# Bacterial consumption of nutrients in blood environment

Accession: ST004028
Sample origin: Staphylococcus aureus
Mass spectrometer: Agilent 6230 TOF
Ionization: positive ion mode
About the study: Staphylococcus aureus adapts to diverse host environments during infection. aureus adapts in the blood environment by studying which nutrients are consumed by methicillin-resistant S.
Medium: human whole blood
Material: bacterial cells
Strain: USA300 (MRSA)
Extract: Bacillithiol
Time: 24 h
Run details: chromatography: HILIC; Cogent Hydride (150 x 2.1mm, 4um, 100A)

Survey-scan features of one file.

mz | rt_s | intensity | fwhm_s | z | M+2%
269.115 | 845 | 3.7e4 | 11 | - | -
779.604 | 845 | 1.1e4 | 33 | - | -
189.058 | 845 | 1.0e4 | 4 | - | -
200.035 | 845 | 8.3e3 | 11 | - | -
279.143 | 846 | 1.3e4 | 18 | - | -
285.100 | 847 | 1.2e4 | 29 | - | -
252.022 | 847 | 1.0e4 | 91 | - | -
462.222 | 847 | 8.4e3 | 10 | - | -
563.315 | 847 | 8.4e3 | 12 | - | -
450.654 | 847 | 7.9e3 | 9 | - | -
237.111 | 848 | 2.4e4 | 28 | - | -
281.147 | 848 | 1.0e4 | 6 | - | -
193.156 | 848 | 8.3e3 | 61 | - | -
251.122 | 849 | 2.2e4 | 145 | - | -
235.117 | 850 | 1.5e4 | 13 | - | -
251.177 | 850 | 8.4e3 | 6 | - | -
247.193 | 851 | 1.4e4 | 23 | - | -
151.627 | 851 | 1.0e4 | 18 | - | -
170.075 | 851 | 9.8e3 | 63 | - | -
263.173 | 851 | 8.2e3 | 10 | - | -
303.095 | 851 | 7.9e3 | 50 | - | -
219.060 | 852 | 8.6e3 | 83 | - | -
236.090 | 853 | 1.0e4 | 8 | - | -
293.146 | 854 | 1.9e4 | 25 | - | -
295.206 | 854 | 1.8e4 | 6 | - | -
307.110 | 854 | 1.4e4 | 12 | - | -
235.135 | 854 | 1.4e4 | 16 | - | -
233.085 | 854 | 1.2e4 | 22 | - | -
297.281 | 854 | 1.1e4 | 21 | - | -
158.081 | 854 | 8.8e3 | 63 | - | -
223.093 | 855 | 1.7e4 | 26 | - | -
228.198 | 855 | 9.3e3 | 151 | - | -
269.115 | 856 | 3.6e4 | 11 | - | -
281.144 | 856 | 1.0e4 | 8 | - | -
351.182 | 857 | 8.4e3 | 8 | - | -
147.980 | 858 | 1.3e4 | 402 | - | -
213.104 | 858 | 1.0e4 | 9 | - | -
251.177 | 858 | 9.3e3 | 7 | - | -
142.075 | 859 | 7.9e3 | 19 | - | -
228.101 | 861 | 2.1e4 | 24 | - | -
115.082 | 861 | 1.0e4 | 11 | - | -
278.211 | 862 | 1.5e4 | 16 | - | -
225.210 | 862 | 1.1e4 | 16 | - | -
236.103 | 862 | 9.9e3 | 7 | - | -
290.234 | 862 | 8.9e3 | 19 | - | -
270.113 | 863 | 1.1e4 | 82 | - | -
779.488 | 863 | 9.8e3 | 13 | - | -
262.097 | 863 | 8.7e3 | 8 | - | -
307.264 | 864 | 1.7e4 | 20 | - | -
84.995 | 864 | 1.6e4 | 21 | - | -
327.131 | 864 | 1.1e4 | 14 | - | -
279.142 | 865 | 1.3e4 | 4 | - | -
233.089 | 866 | 1.3e4 | 27 | - | -
407.556 | 866 | 1.1e4 | 14 | 3 | -
159.008 | 866 | 9.5e3 | 17 | - | -
238.115 | 866 | 9.4e3 | 17 | - | -
489.062 | 867 | 1.8e4 | 14 | - | -
278.210 | 867 | 1.6e4 | 7 | - | -
407.723 | 867 | 1.4e4 | 15 | - | -
297.148 | 867 | 9.0e3 | 11 | - | -
142.079 | 867 | 8.2e3 | 22 | - | -
611.077 | 867 | 8.2e3 | 14 | - | -
489.242 | 868 | 1.8e4 | 7 | - | -
488.867 | 868 | 1.2e4 | 15 | - | -
688.100 | 868 | 1.0e4 | 16 | 2 | -
277.146 | 868 | 9.5e3 | 20 | - | -
687.850 | 868 | 8.9e3 | 13 | 2 | -
112.556 | 870 | 1.2e4 | 8 | - | -
232.108 | 871 | 9.5e3 | 7 | - | -
309.141 | 872 | 1.2e4 | 60 | - | -
254.109 | 872 | 8.1e3 | 12 | - | -
127.069 | 873 | 2.7e4 | 110 | - | -
246.069 | 873 | 1.5e4 | 19 | - | -
351.179 | 873 | 9.0e3 | 15 | - | -
223.094 | 874 | 1.7e4 | 9 | - | -
251.176 | 874 | 9.5e3 | 15 | - | -
188.059 | 874 | 8.4e3 | 55 | - | -
251.120 | 875 | 2.1e4 | 15 | - | -
263.166 | 875 | 1.0e4 | 11 | - | -
222.113 | 876 | 1.1e4 | 36 | - | -
246.124 | 876 | 1.0e4 | 11 | - | -
262.101 | 876 | 9.6e3 | 12 | - | -
263.173 | 876 | 9.0e3 | 10 | - | -
213.061 | 877 | 2.6e4 | 8 | - | -
104.060 | 877 | 8.0e3 | 9 | - | -
311.151 | 878 | 2.0e4 | 141 | - | -
271.111 | 878 | 1.9e4 | 86 | - | -
249.107 | 878 | 1.4e4 | 31 | - | -
250.109 | 878 | 1.1e4 | 65 | - | -
756.404 | 878 | 8.2e3 | 8 | - | -
305.130 | 878 | 7.9e3 | 12 | - | -
322.188 | 879 | 1.6e4 | 8 | - | -
266.155 | 879 | 1.4e4 | 75 | - | -
297.153 | 879 | 9.3e3 | 7 | - | -
293.143 | 879 | 1.9e4 | 27 | - | -
205.062 | 879 | 1.4e4 | 8 | - | -
170.076 | 879 | 9.3e3 | 30 | - | -
223.092 | 880 | 1.6e4 | 7 | - | -
281.150 | 880 | 1.1e4 | 12 | - | -
295.206 | 881 | 1.6e4 | 28 | - | -
279.145 | 881 | 1.3e4 | 15 | - | -
232.104 | 882 | 9.1e3 | 18 | - | -
263.091 | 883 | 1.4e4 | 7 | - | -
213.146 | 883 | 9.6e3 | 138 | - | -
192.062 | 884 | 1.0e4 | 5 | - | -
262.101 | 884 | 9.2e3 | 23 | - | -
217.046 | 885 | 1.7e4 | 22 | - | -
203.059 | 885 | 1.5e4 | 24 | - | -
203.099 | 885 | 8.3e3 | 9 | - | -
215.119 | 886 | 2.1e4 | 116 | - | -
264.220 | 886 | 1.9e4 | 12 | - | -
246.078 | 886 | 1.5e4 | 14 | - | -
322.196 | 886 | 1.5e4 | 9 | - | -
263.095 | 886 | 1.4e4 | 25 | - | -
857.403 | 886 | 9.6e3 | 13 | - | -
351.185 | 886 | 8.4e3 | 9 | - | -
216.073 | 886 | 8.4e3 | 5 | - | -
235.118 | 887 | 1.5e4 | 9 | - | -
249.107 | 887 | 1.4e4 | 25 | - | -
159.003 | 888 | 8.9e3 | 12 | - | -
223.097 | 889 | 1.6e4 | 9 | - | -
115.081 | 889 | 1.0e4 | 7 | - | -
293.145 | 890 | 1.9e4 | 18 | - | -
203.064 | 891 | 1.5e4 | 12 | - | -
236.091 | 891 | 1.0e4 | 9 | - | -
238.114 | 891 | 1.0e4 | 12 | - | -
279.140 | 892 | 1.3e4 | 8 | - | -
479.095 | 893 | 1.8e4 | 18 | - | -
182.112 | 893 | 1.6e4 | 12 | - | -
182.069 | 893 | 1.6e4 | 11 | - | -
718.377 | 893 | 9.4e3 | 25 | - | -
574.712 | 894 | 1.4e4 | 18 | - | -
315.031 | 894 | 8.9e3 | 47 | - | -
228.101 | 895 | 2.1e4 | 42 | - | -
478.930 | 895 | 1.9e4 | 19 | 3 | -
223.094 | 895 | 1.7e4 | 13 | - | -
574.513 | 895 | 1.6e4 | 18 | - | -
410.800 | 895 | 1.3e4 | 14 | - | -
281.151 | 895 | 1.2e4 | 18 | - | -
717.884 | 895 | 1.1e4 | 21 | - | -
779.777 | 895 | 9.3e3 | 8 | - | -
478.764 | 896 | 1.2e4 | 22 | - | -
410.656 | 896 | 1.2e4 | 23 | - | -
574.314 | 896 | 1.0e4 | 17 | - | -
76.037 | 897 | 1.8e4 | 48 | - | -
857.664 | 899 | 9.3e3 | 38 | - | -
279.147 | 900 | 1.4e4 | 17 | - | -
222.112 | 900 | 1.1e4 | 38 | - | -
357.276 | 900 | 9.9e3 | 32 | - | -
233.086 | 901 | 1.2e4 | 17 | - | -
857.363 | 901 | 9.8e3 | 8 | - | -
237.111 | 902 | 2.4e4 | 43 | - | -
277.144 | 902 | 9.0e3 | 9 | - | -
257.132 | 902 | 9.0e3 | 46 | - | -
238.117 | 902 | 8.8e3 | 16 | - | -
278.213 | 905 | 1.8e4 | 121 | - | -
246.069 | 906 | 1.6e4 | 10 | - | -
232.104 | 906 | 9.8e3 | 25 | - | -
233.089 | 907 | 1.2e4 | 10 | - | -
237.112 | 908 | 2.4e4 | 33 | - | -
223.098 | 908 | 1.6e4 | 12 | - | -
305.135 | 908 | 7.9e3 | 9 | - | -
235.118 | 909 | 1.5e4 | 14 | - | -
84.995 | 909 | 1.5e4 | 23 | - | -
779.784 | 909 | 1.2e4 | 14 | - | -
327.129 | 909 | 1.2e4 | 43 | - | -
251.177 | 909 | 9.7e3 | 18 | - | -
170.076 | 910 | 1.0e4 | 24 | - | -
262.101 | 910 | 9.9e3 | 16 | - | -
171.090 | 911 | 1.5e4 | 114 | - | -
132.101 | 911 | 1.4e4 | 138 | - | -
857.463 | 912 | 1.2e4 | 18 | - | -
113.047 | 912 | 8.6e3 | 36 | - | -
293.148 | 913 | 2.0e4 | 31 | - | -
182.069 | 913 | 1.5e4 | 7 | - | -
182.113 | 913 | 1.5e4 | 7 | - | -
350.329 | 913 | 1.1e4 | 8 | - | -
246.123 | 913 | 1.0e4 | 9 | - | -
223.095 | 914 | 1.6e4 | 11 | - | -
203.063 | 914 | 1.6e4 | 28 | - | -
249.185 | 914 | 1.3e4 | 98 | - | -
188.061 | 914 | 8.7e3 | 10 | - | -
216.084 | 914 | 8.2e3 | 7 | - | -
191.064 | 914 | 7.8e3 | 6 | - | -
265.176 | 915 | 1.3e4 | 136 | - | -
217.048 | 916 | 1.4e4 | 9 | - | -
307.117 | 916 | 1.2e4 | 27 | - | -
295.206 | 918 | 1.8e4 | 44 | - | -
252.990 | 918 | 1.2e4 | 9 | - | -
857.662 | 918 | 9.9e3 | 23 | - | -
323.169 | 918 | 8.2e3 | 8 | - | -
189.060 | 919 | 1.0e4 | 86 | - | -
297.149 | 919 | 9.5e3 | 45 | - | -
323.046 | 919 | 8.2e3 | 7 | - | -
952.622 | 919 | 7.9e3 | 28 | - | -
281.156 | 920 | 1.2e4 | 27 | - | -
857.562 | 920 | 1.1e4 | 82 | - | -
229.123 | 921 | 1.7e4 | 34 | - | -
779.789 | 921 | 1.1e4 | 7 | - | -
200.035 | 921 | 9.7e3 | 22 | - | -
